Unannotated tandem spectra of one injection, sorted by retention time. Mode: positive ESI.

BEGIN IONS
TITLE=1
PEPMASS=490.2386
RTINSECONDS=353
93.1249 17
121.0999 12
142.0778 20
143.0276 17
148.1266 17
157.1056 15
161.0930 19
173.1408 12
209.1324 17
219.1222 13
250.1512 28
280.1596 17
283.2062 12
316.2129 11
356.2436 25
362.1084 11
362.1575 17
374.1882 42
409.2437 16
415.2336 17
421.7153 12
434.2041 100
455.1813 14
487.1660 16
487.3015 18
488.2160 13
490.2340 42
END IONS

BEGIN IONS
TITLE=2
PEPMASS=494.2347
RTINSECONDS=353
115.0323 4
143.0240 3
143.0863 3
161.0963 2
168.1387 2
175.1211 3
187.1102 2
196.0909 3
203.0994 2
276.1573 3
330.2208 3
338.2072 13
339.2100 6
356.2125 2
357.1751 2
374.1830 10
375.1890 3
376.1839 4
383.1588 2
415.2449 18
416.2515 3
434.2084 28
435.2078 12
436.2052 11
437.2092 3
438.2177 2
492.2330 2
494.2281 100
END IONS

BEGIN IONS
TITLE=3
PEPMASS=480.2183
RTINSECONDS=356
131.0479 32
157.1033 39
173.0927 28
190.1039 37
192.1013 31
193.0437 97
199.1145 46
262.1516 29
267.1515 25
360.1678 68
399.1960 39
420.1931 100
421.1965 51
423.1834 27
452.2485 39
472.7341 37
477.3206 39
478.2193 57
END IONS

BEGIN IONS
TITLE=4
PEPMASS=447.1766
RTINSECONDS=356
121.1002 4
131.0826 7
159.1179 5
185.1374 5
193.0852 4
200.1542 5
235.2059 4
254.2002 6
259.2057 5
260.2111 4
261.2196 4
270.1475 5
277.2141 4
281.1261 5
291.1950 5
327.2527 6
351.2516 12
352.2549 4
364.2132 6
365.2423 5
367.2450 100
368.2505 27
369.2541 4
398.2687 5
400.8986 7
433.1931 6
445.2672 4
447.1738 33
END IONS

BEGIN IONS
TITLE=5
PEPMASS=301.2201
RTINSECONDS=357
91.0543 16
104.0590 9
117.0695 15
119.0931 7
121.0997 15
128.0597 11
131.0853 32
145.1015 8
157.0992 11
159.1150 10
169.0997 7
170.0879 8
171.1158 13
173.1321 8
179.1073 10
181.0943 10
183.1173 10
185.1354 15
187.1463 10
189.1272 8
193.1203 12
220.1454 8
235.1680 13
241.1973 19
283.2041 12
295.1724 8
299.1947 9
301.2160 100
END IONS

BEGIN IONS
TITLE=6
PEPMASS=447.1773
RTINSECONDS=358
95.0864 3
100.0767 3
105.0671 5
109.1037 6
118.0738 3
137.1385 3
139.0854 3
147.1190 4
158.0667 3
161.1328 3
165.0891 4
165.1274 5
171.1156 5
194.0838 3
229.1136 3
259.2056 4
265.1436 3
277.2179 4
327.1833 8
327.2555 7
351.2560 4
367.2457 100
368.2501 21
383.1596 3
401.2405 3
407.7080 3
431.1569 3
445.2932 6
END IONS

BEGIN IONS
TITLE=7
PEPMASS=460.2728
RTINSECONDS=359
117.1291 4
123.0457 4
135.0795 5
142.1228 5
177.0874 11
189.1614 4
193.1200 6
231.1923 4
250.2265 4
267.1574 6
311.1782 5
318.1466 4
325.1868 5
333.1699 5
338.1930 9
340.2242 23
368.2382 5
378.2448 7
398.2023 5
400.2008 6
400.2466 37
400.3286 6
401.2439 11
402.2440 6
432.4062 4
457.1786 5
457.2424 7
460.2671 100
END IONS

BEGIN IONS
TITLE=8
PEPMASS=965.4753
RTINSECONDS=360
168.1491 3
214.1067 2
345.1973 2
383.2046 2
400.2431 3
434.2059 24
435.2053 7
436.2030 7
437.2060 4
460.2660 3
471.1865 5
483.1036 2
492.2293 3
493.2326 5
494.1703 3
494.2265 100
495.2315 42
496.2227 33
497.2252 13
501.1984 2
519.2990 3
524.2491 2
537.3502 4
538.2805 2
541.2143 4
542.1780 3
550.2056 3
654.2033 3
END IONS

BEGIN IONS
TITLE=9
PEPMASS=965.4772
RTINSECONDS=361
269.0816 2
334.7283 2
335.1870 2
412.2241 2
434.2058 28
435.2119 7
436.2054 12
443.4608 2
486.1528 2
490.2406 5
491.2390 2
493.3007 4
494.0731 2
494.1589 2
494.2271 100
495.2330 25
495.3559 2
496.2268 41
497.2241 14
498.2145 2
503.1096 2
506.2632 2
518.2484 2
522.2689 2
523.2741 2
543.1705 3
550.2172 2
553.2468 2
END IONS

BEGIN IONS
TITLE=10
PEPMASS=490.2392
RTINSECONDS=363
143.0254 15
157.0982 19
159.0799 13
161.0914 14
166.1233 15
223.0615 14
226.1912 14
228.1486 17
251.0976 13
261.0600 16
325.1465 11
338.2078 12
374.1873 19
430.2262 10
434.2068 100
455.1714 17
471.2278 11
487.2416 10
488.2918 12
488.4113 14
END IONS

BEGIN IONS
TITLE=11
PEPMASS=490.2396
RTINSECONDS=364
143.0282 24
161.0999 13
187.0181 16
196.0458 15
225.0294 15
276.1566 18
338.2044 30
373.2094 15
374.1904 20
384.1538 14
415.2351 10
416.7294 14
430.2046 10
434.2074 73
452.2912 15
457.1959 16
470.2882 10
488.2668 15
490.2335 100
END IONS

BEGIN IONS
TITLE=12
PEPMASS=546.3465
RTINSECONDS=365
131.0490 6
149.0169 4
161.0995 5
190.1194 4
209.1142 3
260.2062 6
262.1540 4
269.9260 4
291.1948 4
315.1888 5
331.1529 4
355.1228 7
358.2289 3
409.1837 3
429.2556 3
463.2480 5
468.3050 5
469.3031 6
486.3204 76
487.3223 23
488.3184 10
546.3406 100
END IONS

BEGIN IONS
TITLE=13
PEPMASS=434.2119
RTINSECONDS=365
131.0953 6
133.0666 6
161.1020 7
163.0896 6
192.0972 7
215.7913 6
313.1795 7
345.1670 5
356.0304 7
383.2501 7
385.1837 7
432.2640 5
432.3086 5
434.2072 100
END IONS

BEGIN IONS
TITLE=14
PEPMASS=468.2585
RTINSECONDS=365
98.0602 10
115.0300 11
119.0789 4
123.0858 4
131.0507 6
139.1100 5
143.0268 11
156.1373 6
161.0976 7
166.0446 7
178.1153 6
185.0381 5
196.0904 7
197.0731 21
202.0622 7
225.1935 4
297.1063 5
352.2048 57
370.2072 5
390.2204 6
408.2324 6
412.2261 100
450.2403 25
451.2462 7
452.2381 5
453.2350 5
465.2920 5
466.2617 10
END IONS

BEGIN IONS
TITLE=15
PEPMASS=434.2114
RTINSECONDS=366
97.0676 8
105.0689 13
131.0855 5
135.1284 7
139.1090 9
145.1006 10
148.9896 8
154.0482 7
173.1346 6
203.1382 7
257.1147 7
304.1367 8
315.1530 8
325.1907 7
333.2035 15
338.2022 14
340.2191 6
367.1792 6
374.1421 7
374.1911 10
405.1596 9
429.1704 8
431.1733 6
431.2840 16
434.2054 100
END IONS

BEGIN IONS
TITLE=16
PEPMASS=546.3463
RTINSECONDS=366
131.0467 7
161.1392 6
191.1055 6
208.9254 8
281.1253 6
286.1426 6
334.2010 12
357.1828 9
418.2652 7
458.5038 8
486.3142 25
487.3200 23
488.3044 10
531.2882 13
543.3366 5
544.3345 6
546.3381 100
END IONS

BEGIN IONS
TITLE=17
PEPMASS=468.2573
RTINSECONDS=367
98.0583 7
105.0689 6
115.0325 6
122.0701 7
131.0496 6
132.0513 3
139.1099 6
143.0267 6
156.1377 7
161.0930 6
166.0432 3
168.0409 4
196.0829 3
197.0735 12
210.1833 6
322.0717 4
352.2031 40
390.2188 6
391.2607 4
412.2240 100
413.2373 4
421.7292 3
450.2408 12
451.2401 7
452.2402 5
453.2415 5
466.2549 6
468.2532 5
END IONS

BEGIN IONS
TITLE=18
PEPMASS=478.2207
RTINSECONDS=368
117.0680 5
119.0896 7
122.0705 6
145.0987 5
171.1194 6
185.1405 7
199.0651 5
266.2103 5
267.2205 10
268.1479 6
281.0659 5
353.1446 8
354.2123 4
355.2038 13
356.2111 7
357.1700 5
377.2734 4
378.2770 7
391.2198 5
414.2237 9
414.3112 5
415.2193 18
416.2289 12
422.0358 7
458.1974 8
459.1883 8
476.2164 100
478.2141 46
END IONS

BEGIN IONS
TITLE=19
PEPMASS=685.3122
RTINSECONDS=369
195.0636 6
237.1070 12
281.1000 21
282.0977 9
295.1158 6
299.1148 9
299.1599 8
323.1476 14
344.3412 7
357.1637 5
367.1348 18
368.1419 7
375.1663 5
377.2719 7
385.1460 16
386.1620 5
409.1832 25
415.2313 5
453.1659 8
471.1769 5
485.2154 5
495.2166 7
548.2451 6
557.2157 5
581.2563 7
582.2531 8
666.1780 6
685.3039 100
END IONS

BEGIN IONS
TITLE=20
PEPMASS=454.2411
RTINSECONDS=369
109.1021 10
121.0664 11
129.0543 11
130.0654 16
131.0501 43
133.1009 12
145.1028 10
148.0751 10
149.0587 19
166.0416 11
167.0283 17
173.1387 10
184.0529 17
202.0633 8
237.1641 10
328.1973 7
362.1892 29
363.1869 9
375.2471 9
380.2021 18
381.2067 11
382.2010 11
393.2207 10
422.2097 100
423.2123 24
423.2508 10
424.2073 25
451.3036 8
END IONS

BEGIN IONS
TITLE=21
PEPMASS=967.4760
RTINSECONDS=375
143.0286 2
258.1462 2
268.1136 2
331.1506 2
333.1733 3
374.1839 7
415.2426 4
434.2054 30
435.2078 8
436.2043 7
437.2084 2
456.1693 2
470.2791 2
474.3182 2
494.2291 100
495.2297 35
496.2267 47
496.9467 2
497.2274 8
497.9153 3
498.2356 6
499.2526 3
499.2986 2
522.2512 3
523.2673 3
550.8134 2
553.2507 5
554.2512 3
END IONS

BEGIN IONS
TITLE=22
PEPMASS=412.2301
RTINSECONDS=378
98.0609 43
109.0673 10
114.9926 11
115.0298 11
117.0709 12
121.1000 26
122.0724 37
131.0844 12
133.1002 11
139.1121 30
149.0943 10
156.1381 21
161.0956 23
196.0866 13
197.0722 49
198.0780 15
199.0703 25
212.1104 9
257.0914 24
259.0941 9
266.2122 9
274.1201 8
315.1896 11
316.2269 9
352.2043 100
353.2070 22
354.1993 47
412.2271 54
END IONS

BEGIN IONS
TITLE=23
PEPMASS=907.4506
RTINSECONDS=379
336.1935 3
338.2133 4
357.1771 2
374.1948 7
398.2215 3
412.2206 3
425.1842 2
434.2066 68
435.2070 14
436.2039 27
437.2063 9
439.2249 2
464.2407 3
468.1280 2
468.2590 2
481.2480 3
494.2282 100
495.2309 27
496.2268 49
497.1743 2
497.2339 12
END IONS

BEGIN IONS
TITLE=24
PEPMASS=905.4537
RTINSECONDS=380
338.2107 1
339.2102 2
374.1877 4
432.1924 2
432.3784 2
434.2055 55
435.2112 11
436.2048 20
437.2064 4
437.4412 1
462.2285 1
464.2481 3
465.2585 2
489.3126 1
490.2762 1
491.2128 2
491.2944 1
493.7870 1
494.1544 2
494.2288 100
495.1719 1
495.2292 34
495.3381 2
496.2265 35
497.2259 11
497.6090 1
498.2335 2
505.3370 2
END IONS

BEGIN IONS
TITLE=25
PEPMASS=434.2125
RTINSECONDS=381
98.0584 1
107.0504 1
109.0644 1
121.0672 1
133.1038 1
134.1094 1
149.0991 1
156.0482 1
161.0959 2
172.2176 1
200.1009 1
205.1285 1
229.0479 1
265.0984 1
268.1189 1
276.1581 2
279.0816 1
281.1364 1
309.1693 1
338.2078 5
339.2148 1
370.1498 1
374.1870 3
376.1864 1
431.7082 1
432.2130 1
432.6929 1
434.2079 100
END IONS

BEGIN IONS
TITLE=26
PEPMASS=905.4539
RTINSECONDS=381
283.0470 1
374.1845 2
412.2283 2
415.2448 1
434.2077 41
435.2095 11
436.2066 17
437.2075 4
491.2982 1
494.1098 1
494.1649 1
494.2288 100
495.2326 21
496.2275 29
497.2286 7
499.7329 1
END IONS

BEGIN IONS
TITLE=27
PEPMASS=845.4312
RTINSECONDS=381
338.2093 2
339.2069 1
374.1850 3
375.1880 2
434.2070 100
435.2105 22
436.2056 31
437.2064 6
END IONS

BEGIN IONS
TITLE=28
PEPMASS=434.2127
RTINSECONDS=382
80.0895 1
84.0129 1
105.0709 1
119.0822 1
135.1164 1
147.1148 1
148.1219 1
154.0546 1
161.0974 2
211.0952 1
275.1968 1
276.1555 2
277.1559 1
280.0966 1
286.1737 1
290.1235 1
338.2071 5
339.2150 1
351.1804 1
352.1306 1
374.1880 5
375.1953 1
376.1862 1
426.2453 1
426.5133 1
431.2341 1
431.6941 1
434.2071 100
END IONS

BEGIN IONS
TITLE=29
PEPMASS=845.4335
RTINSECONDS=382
189.0961 1
338.2091 3
339.2104 1
374.1855 5
376.1786 2
377.1879 1
434.2076 100
435.2101 23
436.2050 30
437.2061 4
438.2051 1
494.2304 2
815.4976 1
END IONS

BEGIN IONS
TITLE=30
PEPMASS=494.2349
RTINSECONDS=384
112.0726 10
129.0675 15
143.0291 16
157.0308 10
161.0966 13
171.0630 11
173.1397 10
178.1210 10
193.0849 12
210.1843 12
224.0901 14
276.1577 18
338.2092 40
339.2092 18
374.1845 45
376.1850 16
376.2616 10
377.1803 10
398.2248 12
415.2460 35
416.2515 17
417.2591 18
434.2082 100
435.2040 23
436.2032 56
466.2267 11
479.2469 10
492.2376 13
END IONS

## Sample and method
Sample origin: Cyanobacteria
Instrument: maXis
Preparation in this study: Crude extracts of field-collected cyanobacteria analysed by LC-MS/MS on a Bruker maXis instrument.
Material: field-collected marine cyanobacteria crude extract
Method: maXis LC-MS/MS
Title: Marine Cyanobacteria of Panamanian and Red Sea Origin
